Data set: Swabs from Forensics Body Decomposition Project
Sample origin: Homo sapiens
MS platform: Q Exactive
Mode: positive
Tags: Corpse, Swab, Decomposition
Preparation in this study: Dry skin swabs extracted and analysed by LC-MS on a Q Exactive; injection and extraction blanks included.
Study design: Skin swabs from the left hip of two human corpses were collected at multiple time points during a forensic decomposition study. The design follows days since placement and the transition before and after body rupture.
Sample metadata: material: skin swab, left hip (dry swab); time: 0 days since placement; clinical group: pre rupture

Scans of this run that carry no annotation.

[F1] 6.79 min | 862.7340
95.0859 2
283.2628 10
297.2784 97
298.2817 20
311.2940 100
312.2972 20
325.3097 8
862.7335 4

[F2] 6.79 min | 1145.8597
79.0553 1
81.0709 1
89.0607 1
93.0708 1
95.0866 1
311.2939 8
312.2973 9
313.3004 6
314.3026 2
861.5887 4
862.5976 2
1145.8610 100

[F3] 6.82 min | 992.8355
81.0704 2
89.0602 3
95.0860 3
283.2625 8
311.2939 100
312.2972 21
339.3253 88
340.3285 22
367.3564 5
992.8348 4

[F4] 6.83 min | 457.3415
89.0606 3
97.1021 2
110.9481 2
128.9674 2
289.1559 6
457.3415 100

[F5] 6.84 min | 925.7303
283.2629 2
284.2661 1
311.2936 4
312.2970 3
313.3003 2
314.3038 1
641.4598 2
642.4636 1
925.7299 100

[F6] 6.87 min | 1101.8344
117.0924 1
200.2367 2
311.2937 4
312.2973 6
313.3006 4
314.3082 1
817.5632 3
818.5655 2
1101.8350 100

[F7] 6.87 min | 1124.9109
81.0704 3
89.0601 3
95.0858 4
133.0859 2
283.2624 8
297.2778 2
311.2939 100
312.2972 24
313.3012 3
339.3253 71
340.3286 17
367.3561 6
1124.9072 3

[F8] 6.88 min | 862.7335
95.0859 2
200.2370 4
283.2627 11
284.2662 2
297.2784 93
298.2816 20
311.2939 100
312.2971 21
325.3096 9
326.3122 2
862.7355 4

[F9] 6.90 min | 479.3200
98.9845 100
100.9887 6
124.9376 22
142.9496 3
200.2395 3
311.1358 11
479.3230 91

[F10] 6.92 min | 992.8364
81.0704 2
83.0861 3
85.1015 2
89.0603 2
95.0859 3
283.2627 12
311.2940 100
312.2973 21
339.3253 90
340.3287 21
367.3570 7
368.3605 2
992.8318 5

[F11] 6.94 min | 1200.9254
81.0704 3
87.0445 2
89.0601 4
95.0861 4
133.0858 2
283.2627 100
284.2662 18
311.2939 99
312.2973 19
1200.9270 3

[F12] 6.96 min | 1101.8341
117.0913 1
311.2936 4
312.2971 5
313.3002 3
314.3019 1
817.5631 5
818.5643 2
1101.8346 100

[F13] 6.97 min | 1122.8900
283.2633 3
311.2940 100
312.2973 18
339.3255 12

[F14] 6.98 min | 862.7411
81.0700 3
87.0441 3
89.0600 3
97.1011 3
101.0601 6
115.0755 3
117.0912 4
200.2372 20
283.2631 15
297.2784 97
298.2817 20
311.2939 100
312.2973 21
325.3096 10

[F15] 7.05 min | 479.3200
98.9846 65
100.9898 3
124.9376 22
142.9495 3
311.1352 11
479.3232 100

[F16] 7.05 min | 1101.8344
117.0910 1
311.2939 3
312.2972 4
313.3001 2
314.3027 1
817.5637 4
818.5656 2
1101.8348 100

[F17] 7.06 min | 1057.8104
81.0710 1
95.0868 1
200.2370 4
311.2942 2
312.2971 3
313.3004 2
314.3081 1
773.5399 3
774.5418 2
1057.8091 100

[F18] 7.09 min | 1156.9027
81.0705 2
83.0861 2
89.0602 4
95.0859 3
133.0860 2
283.2628 100
284.2662 17
311.2940 97
312.2973 20
1156.9043 3

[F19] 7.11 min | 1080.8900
81.0704 2
83.0861 2
89.0601 2
95.0860 3
283.2620 5
297.2418 2
297.2783 4
311.2939 100
312.2972 23
313.2994 2
339.3253 71
340.3286 14
367.3557 3
1080.8867 3

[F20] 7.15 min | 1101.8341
117.0911 1
175.1324 1
311.2941 2
312.2973 3
313.3003 2
314.3036 1
817.5637 3
818.5643 1
1101.8351 100

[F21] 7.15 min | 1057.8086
200.2371 2
311.2939 2
312.2974 3
313.3004 2
314.3029 1
773.5377 4
774.5399 2
1057.8090 100

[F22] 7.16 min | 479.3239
98.9846 49
100.9896 2
124.9376 24
142.9479 3
311.1351 12
312.1421 1
479.3230 100

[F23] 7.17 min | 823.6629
87.0452 1
89.0609 1
115.0762 1
117.0925 1
200.2396 1
311.2935 3
312.2965 3
313.3058 1
479.3313 1
553.4177 1
823.6621 100

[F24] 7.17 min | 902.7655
87.0445 3
115.0754 2
117.0912 2
200.2371 16
270.3150 67
271.3188 5
311.2939 100
312.2971 21

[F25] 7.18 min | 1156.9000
81.0704 3
89.0601 4
95.0859 3
283.2627 100
284.2662 18
311.2940 98
312.2973 19
1156.9030 2

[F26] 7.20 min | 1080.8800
89.0601 2
95.0859 3
283.2628 5
311.2939 100
312.2973 25
339.3253 75
340.3286 16
367.3570 3
1080.8898 4

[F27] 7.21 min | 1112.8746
89.0602 3
95.0859 2
283.2627 100
284.2661 18
311.2939 97
312.2973 22
1112.8740 3

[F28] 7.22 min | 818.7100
85.1018 2
89.0601 2
95.0859 2
115.0754 2
117.0912 7
175.1325 3
283.2627 9
297.2784 83
298.2816 18
311.2939 100
312.2972 19
325.3095 8
818.7084 2

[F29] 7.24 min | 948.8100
81.0700 2
85.1013 3
87.0440 2
95.0858 3
283.2631 8
297.2422 11
297.2783 4
311.2940 100
312.2973 19
325.2728 6
339.3254 77
340.3289 18
881.7057 9
882.7043 2

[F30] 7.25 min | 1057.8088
200.2372 1
311.2936 2
312.2972 2
313.3002 2
314.3035 1
773.5374 3
774.5388 2
1057.8092 100

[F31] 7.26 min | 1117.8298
81.0710 1
95.0868 1
283.2671 1
284.2702 1
311.2936 6
312.2980 2
313.3043 1
833.5730 2
834.5773 1
861.6119 2
1058.8373 1
1117.8301 100

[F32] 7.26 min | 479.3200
98.9846 34
100.9896 2
124.9377 24
142.9496 3
200.2394 1
311.1355 11
312.1434 2
479.3232 100

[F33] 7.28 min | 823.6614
87.0453 1
95.0869 1
115.0764 1
117.0912 2
200.2400 1
311.2987 1
312.3024 1
313.3038 1
823.6624 100

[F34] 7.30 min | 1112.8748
89.0602 3
95.0860 3
283.2628 100
284.2661 19
311.2940 96
312.2972 21
1112.8761 3

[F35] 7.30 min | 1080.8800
89.0601 2
95.0858 2
283.2626 5
311.2939 100
312.2972 31
313.3006 4
339.3253 69
340.3286 16
367.3566 4
1080.8795 3

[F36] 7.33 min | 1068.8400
81.0706 2
83.0860 2
85.1016 2
89.0602 3
95.0859 3
283.2627 100
284.2662 20
311.2939 97
312.2972 23
1068.8503 3

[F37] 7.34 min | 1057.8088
311.2935 1
312.2970 2
313.3002 1
773.5372 3
774.5392 2
1057.8087 100

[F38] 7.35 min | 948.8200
95.0861 3
283.2627 7
297.2420 3
297.2784 7
311.2940 100
312.2972 19
325.2728 2
339.3253 82
340.3286 20
367.3560 4
881.7112 3
948.8082 4

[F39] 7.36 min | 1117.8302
87.0452 2
93.0709 1
95.0867 1
283.2661 1
284.2699 1
311.2952 3
312.3026 2
833.5707 2
861.6033 2
912.5024 1
1057.8159 1
1058.8295 2
1117.8300 100

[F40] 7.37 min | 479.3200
98.9845 26
100.9891 1
124.9376 27
142.9481 3
311.1353 13
312.1443 2
479.3229 100

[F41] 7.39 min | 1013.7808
115.1132 1
117.0913 1
173.1536 1
311.2941 1
312.2976 1
313.3005 1
729.5104 3
730.5171 1
1013.7829 100

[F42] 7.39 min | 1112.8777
83.0860 2
89.0602 3
95.0861 3
283.2629 100
284.2662 17
311.2941 97
312.2976 20
1112.8839 3

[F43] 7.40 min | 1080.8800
89.0601 2
95.0858 2
283.2626 7
311.2940 100
312.2974 30
313.3007 3
339.3254 73
340.3287 17
367.3569 6
1080.8870 5

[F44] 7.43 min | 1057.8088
311.2934 2
312.2973 2
313.3001 2
314.3028 1
773.5370 3
774.5394 1
1057.8088 100

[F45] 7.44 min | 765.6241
117.0923 2
199.1691 11
200.1755 2
200.2399 2
227.2003 27
228.2038 7
255.2071 1
255.2314 25
256.2351 5
283.2627 25
284.2658 9
311.2943 11
312.2968 6
765.6208 100

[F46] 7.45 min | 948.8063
81.0703 2
95.0860 2
283.2628 7
297.2787 4
311.2941 100
312.2975 20
339.3255 89
340.3288 21
367.3568 5
948.8044 5

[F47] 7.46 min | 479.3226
98.9846 28
100.9895 1
124.9376 26
142.9480 3
200.2390 1
311.1353 14
312.1444 2
479.3233 100

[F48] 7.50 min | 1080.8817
89.0601 2
95.0859 3
283.2627 12
284.2663 2
311.2939 100
312.2973 27
313.3002 2
339.3253 77
340.3283 18
367.3569 8
479.3227 3
1013.7810 11
1014.7817 4
1080.8839 4

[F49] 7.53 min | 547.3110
124.9376 13
200.2368 6
201.2439 4
270.3202 3
311.1354 8
479.3232 100
480.3263 33
481.3376 3

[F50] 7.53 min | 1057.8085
311.2946 1
312.2972 2
313.3006 1
773.5378 3
774.5403 1
1057.8091 100

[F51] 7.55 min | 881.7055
81.0710 1
87.0453 2
89.0608 1
101.0608 1
115.0766 1
117.0925 2
311.2968 1
479.3297 1
597.4382 2
598.4481 1
881.7042 100

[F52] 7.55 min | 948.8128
81.0703 2
83.0860 2
95.0860 3
98.9846 12
283.2625 9
311.2940 100
312.2973 19
339.3253 90
340.3287 22
367.3566 5
948.8129 4

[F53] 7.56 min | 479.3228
98.9846 24
100.9896 1
124.9376 25
142.9477 3
200.2401 1
311.1354 12
312.1436 2
343.2264 1
479.3230 100

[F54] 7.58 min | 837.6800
115.0755 1
117.0912 2
175.1326 1
233.1746 1
553.4060 2
554.4106 1
837.6782 100

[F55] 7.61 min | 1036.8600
95.0859 2
283.2634 3
311.2940 100
312.2975 35
313.3007 5
339.3253 50
340.3287 12
1036.8605 5

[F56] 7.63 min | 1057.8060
311.2988 1
312.3031 1
313.3057 1
773.5359 3
774.5563 1
1057.8091 100

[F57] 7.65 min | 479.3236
98.9846 28
124.9376 29
142.9482 2
242.2875 2
311.1354 13
312.1381 2
479.3231 100

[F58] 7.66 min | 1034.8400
311.2941 100
312.2975 19
339.3255 11

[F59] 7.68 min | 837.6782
89.0601 1
200.2369 1
553.4078 2
554.4099 1
837.6781 100

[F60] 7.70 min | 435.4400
98.9845 5
200.2370 100
201.2403 14
270.3151 14
271.3183 3

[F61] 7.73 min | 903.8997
79.0549 3
81.0341 3
105.0701 2
200.2372 22
201.2406 3
270.3152 100
271.3185 20

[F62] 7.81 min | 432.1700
86.0968 14
89.0609 11
264.8719 17
268.0613 99
269.0663 14
270.0600 21
293.0567 37
309.0875 33
334.0891 12
350.1150 34
391.1404 66
392.1427 13
393.1404 19
432.1671 100

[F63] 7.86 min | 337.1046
149.0709 47
164.9481 13
213.1131 19
232.9311 8
246.8880 14
248.8848 9
272.8663 28
274.8640 22
290.8774 38
292.8754 27
296.1500 86
297.1545 10
314.8616 11
337.1041 100

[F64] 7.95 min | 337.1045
84.9605 2
246.8907 4
272.8712 4
274.8693 4
290.8818 5
292.8799 4
296.1504 24
297.1563 2
308.8133 6
314.8215 6
314.8599 8
315.8860 7
326.8221 2
337.1042 100

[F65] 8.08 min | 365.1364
84.9607 8
90.9774 49
120.0340 5
220.9371 10
224.9415 5
248.9027 5
292.8385 6
301.1493 7
310.8497 8
319.1589 15
325.6918 5
334.8393 5
338.8441 9
365.1355 100

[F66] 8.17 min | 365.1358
84.9607 4
90.9771 46
220.9367 10
223.8027 5
301.1486 6
319.1597 9
338.8036 6
362.8718 5
365.1346 100

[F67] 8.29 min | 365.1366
90.9779 28
140.0695 6
198.7884 6
203.0535 5
221.0531 5
265.1801 6
301.1501 9
310.8484 7
365.1359 100

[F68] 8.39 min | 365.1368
90.9779 39
96.9546 6
109.0476 7
252.1247 7
301.1508 9
365.1356 100

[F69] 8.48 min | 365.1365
90.9779 29
123.9487 4
226.9109 6
255.7295 4
338.6825 6
365.1355 100

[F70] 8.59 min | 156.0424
90.9482 16
97.0080 36
106.9922 44
111.9686 30
113.9639 53
115.9642 24
125.0026 100
126.9555 12
129.9789 14
130.0630 10
131.9742 31
133.9746 9
144.9659 10
156.0420 85

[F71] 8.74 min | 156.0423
78.9976 7
90.9482 13
97.0080 31
106.9922 46
111.9685 16
113.9639 42
115.9642 17
125.0026 100
126.9554 9
129.9790 8
130.0628 7
131.9743 21
144.9657 8
156.0419 64

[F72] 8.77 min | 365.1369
90.9776 20
140.0497 5
140.0692 8
202.8927 6
220.9360 7
316.7386 6
343.8836 7
365.1349 100

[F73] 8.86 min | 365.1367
90.9778 100
145.8391 21
220.9379 26
324.7506 27

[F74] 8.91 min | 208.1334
84.9612 28
121.0665 6
143.9984 11
149.0598 81
150.0664 11
174.9874 25
184.9693 96
185.9277 30
186.9381 7
186.9651 45
191.0718 10
192.1050 24
203.9383 100
208.1366 68

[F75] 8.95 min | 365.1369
84.9601 5
90.9780 28
132.8721 5
320.3725 5
365.1353 100
